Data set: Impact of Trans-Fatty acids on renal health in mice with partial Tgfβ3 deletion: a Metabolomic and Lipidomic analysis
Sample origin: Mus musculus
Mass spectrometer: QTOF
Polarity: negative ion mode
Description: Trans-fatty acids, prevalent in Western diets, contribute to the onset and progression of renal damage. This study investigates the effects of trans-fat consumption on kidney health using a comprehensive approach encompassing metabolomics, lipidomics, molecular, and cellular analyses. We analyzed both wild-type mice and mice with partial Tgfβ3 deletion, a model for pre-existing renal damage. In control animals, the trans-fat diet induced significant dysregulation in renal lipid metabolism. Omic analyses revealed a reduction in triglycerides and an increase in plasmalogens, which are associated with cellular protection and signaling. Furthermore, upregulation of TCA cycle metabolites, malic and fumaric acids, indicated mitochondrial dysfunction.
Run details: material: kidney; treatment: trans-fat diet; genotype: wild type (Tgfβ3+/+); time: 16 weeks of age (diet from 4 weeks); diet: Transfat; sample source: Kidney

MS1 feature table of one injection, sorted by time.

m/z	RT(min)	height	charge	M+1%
586.813	33.45	1.2e3	-	-
630.725	33.45	1.2e3	-	-
660.810	33.45	1.2e3	-	-
557.869	33.45	1.2e3	-	-
350.908	33.45	1.2e3	-	-
750.719	33.45	1.2e3	-	-
495.836	33.45	1.1e3	-	-
493.853	33.45	1.0e3	-	-
488.786	33.45	1.0e3	-	-
434.869	33.47	3.0e3	-	-
612.753	33.47	3.0e3	1	40
511.828	33.47	2.5e3	-	-
219.952	33.47	2.2e3	-	-
598.776	33.47	2.2e3	-	-
483.855	33.47	2.2e3	-	-
86.976	33.47	1.9e3	-	-
308.906	33.47	1.8e3	-	-
664.766	33.47	1.7e3	-	-
536.805	33.47	1.6e3	-	-
464.829	33.47	1.5e3	-	-
666.761	33.47	1.5e3	-	-
580.800	33.47	1.4e3	-	-
684.735	33.47	1.3e3	-	-
744.710	33.47	1.2e3	-	-
686.735	33.47	1.2e3	-	-
372.898	33.47	1.2e3	-	-
814.697	33.47	1.1e3	-	-
830.668	33.47	1.1e3	-	-
810.698	33.47	1.1e3	-	-
764.694	33.47	1.0e3	-	-
191.931	33.49	3.4e3	-	-
114.949	33.49	2.8e3	-	-
318.891	33.49	2.7e3	-	-
88.933	33.49	2.4e3	-	-
452.844	33.49	2.3e3	-	-
596.779	33.49	2.2e3	-	-
312.855	33.49	1.9e3	-	-
232.892	33.49	1.9e3	-	-
497.843	33.49	1.8e3	-	-
748.717	33.49	1.7e3	-	-
454.849	33.49	1.6e3	-	-
874.941	33.49	1.6e3	-	-
732.742	33.49	1.6e3	-	-
582.797	33.49	1.4e3	-	-
680.740	33.49	1.3e3	-	-
812.702	33.49	1.1e3	-	-
90.925	33.49	1.1e3	-	-
122.931	33.50	3.3e3	-	-
136.863	33.50	3.2e3	-	-
137.900	33.50	2.9e3	-	-
408.791	33.50	2.4e3	-	-
567.773	33.50	2.3e3	-	-
616.753	33.50	2.2e3	-	-
421.838	33.50	2.2e3	-	-
275.904	33.50	2.1e3	-	-
178.950	33.50	2.1e3	-	-
274.863	33.50	1.8e3	-	-
600.777	33.50	1.7e3	-	-
72.939	33.50	1.6e3	-	-
486.791	33.50	1.5e3	-	-
900.948	33.50	1.3e3	-	-
489.826	33.50	1.2e3	-	-
632.726	33.50	1.1e3	-	-
746.710	33.50	1.1e3	-	-
583.748	33.52	3.2e3	-	-
164.928	33.52	3.0e3	-	-
353.857	33.52	2.9e3	-	-
521.775	33.52	2.8e3	-	-
92.902	33.52	2.8e3	-	-
480.811	33.52	2.6e3	-	-
326.832	33.52	2.6e3	-	-
204.893	33.52	2.4e3	-	-
439.810	33.52	2.3e3	-	-
585.748	33.52	2.3e3	-	-
158.939	33.52	2.3e3	-	-
293.878	33.52	2.3e3	-	-
211.919	33.52	2.3e3	-	-
406.860	33.52	2.1e3	-	-
303.862	33.52	2.1e3	-	-
378.081	33.52	2.1e3	-	-
171.876	33.52	2.0e3	-	-
435.815	33.52	2.0e3	-	-
143.938	33.52	2.0e3	-	-
628.742	33.52	2.0e3	-	-
347.819	33.52	1.9e3	-	-
248.965	33.52	1.8e3	-	-
120.939	33.52	1.8e3	-	-
505.802	33.52	1.8e3	-	-
451.799	33.52	1.7e3	-	-
87.925	33.52	1.7e3	-	-
554.731	33.52	1.7e3	-	-
601.728	33.52	1.7e3	-	-
597.736	33.52	1.7e3	-	-
523.779	33.52	1.6e3	-	-
441.813	33.52	1.5e3	-	-
423.835	33.52	1.4e3	-	-
569.770	33.52	1.4e3	-	-
552.791	33.52	1.4e3	-	-
322.977	33.52	1.4e3	-	-
478.817	33.52	1.4e3	-	-
